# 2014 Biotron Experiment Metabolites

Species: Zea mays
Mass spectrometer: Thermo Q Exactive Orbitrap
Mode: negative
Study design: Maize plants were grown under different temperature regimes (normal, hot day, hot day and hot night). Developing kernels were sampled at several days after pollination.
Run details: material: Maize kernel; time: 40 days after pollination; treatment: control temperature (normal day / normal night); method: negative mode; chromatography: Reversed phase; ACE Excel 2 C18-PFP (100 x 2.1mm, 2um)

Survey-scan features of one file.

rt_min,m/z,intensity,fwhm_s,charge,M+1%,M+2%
7.85,154.9739,6.1e5,569,-,-,-
7.86,242.9434,1.3e6,606,-,-,-
7.95,132.8678,3.2e5,73,-,-,-
7.98,174.9558,4.6e6,614,-,-,-
8.02,206.0458,1.5e6,4,-,-,-
8.14,415.1603,1.7e6,4,1,20,4
8.14,514.1563,5.2e5,4,1,24,5
8.14,483.1478,3.6e5,4,1,23,5
8.19,351.1291,7.7e5,4,1,15,2
8.23,112.9987,4.4e5,113,1,4,-
8.28,307.1401,5.3e5,9,1,17,3
8.31,253.0717,2.8e6,5,1,14,1
8.31,489.1027,9.0e5,10,1,28,6
8.31,555.0756,4.6e5,10,1,27,-
8.31,533.0928,1.8e6,8,1,30,6
8.32,91.0031,9.2e6,22,-,-,-
8.32,353.0513,5.0e5,5,1,18,-
8.34,551.1031,1.6e6,10,1,28,6
8.34,573.0853,3.2e5,9,1,27,10
8.38,91.0031,8.7e6,4,-,-,-
8.40,576.0927,4.5e5,6,2,58,-
8.44,179.0348,4.8e5,5,1,10,-
8.46,289.0717,3.7e5,4,1,17,-
8.47,383.0610,5.0e5,5,1,20,4
8.49,91.0031,8.3e6,1,-,-,-
8.53,91.0031,9.1e6,4,-,-,-
8.55,190.0509,6.8e5,5,1,10,-
8.56,353.0513,5.5e5,5,1,17,-
8.57,619.5966,3.4e5,5,-,-,-
8.57,91.0031,8.9e6,2,-,-,-
8.59,619.0944,3.9e6,7,1,32,7
8.59,637.1032,2.5e6,11,1,30,8
8.59,641.0761,1.4e6,7,1,30,8
8.59,659.0866,9.4e5,10,1,30,7
8.59,531.1137,4.6e5,10,1,31,8
8.59,575.1041,4.4e5,12,1,26,-
8.60,91.0031,8.6e6,2,-,-,-
8.62,91.0031,8.8e6,4,-,-,-
8.66,121.0295,3.9e5,6,1,9,-
8.67,91.0031,8.6e6,2,-,-,-
8.67,173.0816,5.5e5,5,1,8,-
8.67,403.1609,4.2e5,4,1,21,4
8.67,452.2190,3.8e5,6,1,28,5
8.71,385.1136,3.5e5,4,1,17,-
8.72,383.0611,4.7e5,5,1,18,4
8.74,91.0031,9.0e6,15,-,-,-
8.75,237.0764,4.1e6,5,1,13,1
8.88,171.0661,3.4e5,10,-,-,-
8.92,482.2298,6.1e5,5,1,28,6
8.92,550.2175,5.9e5,6,-,-,-
8.92,504.2126,5.8e5,5,1,31,5
8.93,436.2242,5.5e6,5,1,26,4
8.96,220.0616,4.6e5,5,1,14,-
8.97,310.9308,5.3e5,351,-,-,-
9.01,466.2343,3.4e5,4,1,27,6
9.03,303.0511,4.2e5,6,1,17,2
9.04,91.0031,9.1e6,46,-,-,-
9.14,116.9284,3.4e5,160,-,-,-
9.22,549.0870,3.6e5,4,1,31,7
9.32,153.0191,9.1e5,5,1,8,-
9.33,187.0975,1.7e6,5,1,10,1
9.33,209.0791,4.2e5,5,1,10,-
9.48,244.9854,3.6e5,19,-,-,-
9.57,195.0297,3.4e5,5,1,10,-
9.60,343.1758,4.4e5,4,1,22,3
9.93,379.1658,4.4e5,4,1,23,4
10.00,409.1761,5.4e5,5,1,23,4
10.05,182.9884,1.1e6,38,1,3,-
10.23,294.9820,7.4e5,7,1,8,-
10.23,230.9858,5.6e5,7,-,-,-
10.34,91.0031,9.4e6,39,-,-,-
10.38,196.0249,8.8e5,9,1,10,-
10.41,539.1675,4.6e5,4,1,33,6
10.50,96.9692,6.9e5,69,-,-,-
10.59,287.0558,8.6e5,6,1,18,-
10.63,329.2330,2.0e6,6,1,19,3
10.63,397.2195,4.1e5,6,1,22,3
10.64,181.0870,4.9e5,6,1,12,-
10.68,242.1759,1.0e6,4,1,13,-
10.78,102.9565,5.8e5,473,-,-,-
10.97,344.9783,7.0e5,7,1,9,-
10.98,180.9728,2.3e6,477,-,-,-
11.04,96.9692,6.7e5,143,-,-,-
11.18,329.2330,8.5e5,6,1,17,2
11.23,271.0612,3.8e6,5,1,17,2
11.23,179.0712,9.0e5,6,1,10,-
11.23,180.0789,3.2e5,7,1,9,-
11.28,213.0150,1.9e6,7,1,8,1
11.34,301.0718,3.3e5,4,1,19,-
11.46,116.9284,4.1e5,445,-,-,-
11.62,243.1599,4.1e5,4,1,15,-
11.64,394.9746,4.3e5,9,1,10,-
11.68,91.0031,9.4e6,81,-,-,-
11.73,91.0031,9.1e6,2,-,-,-
11.77,329.2330,7.9e5,5,1,19,-
12.11,91.0031,8.8e6,2,-,-,-
12.15,112.9986,3.3e5,99,-,-,-
12.18,91.0031,9.0e6,5,-,-,-
12.21,361.1633,6.4e5,5,1,22,3
12.21,293.1753,3.4e6,5,1,20,2
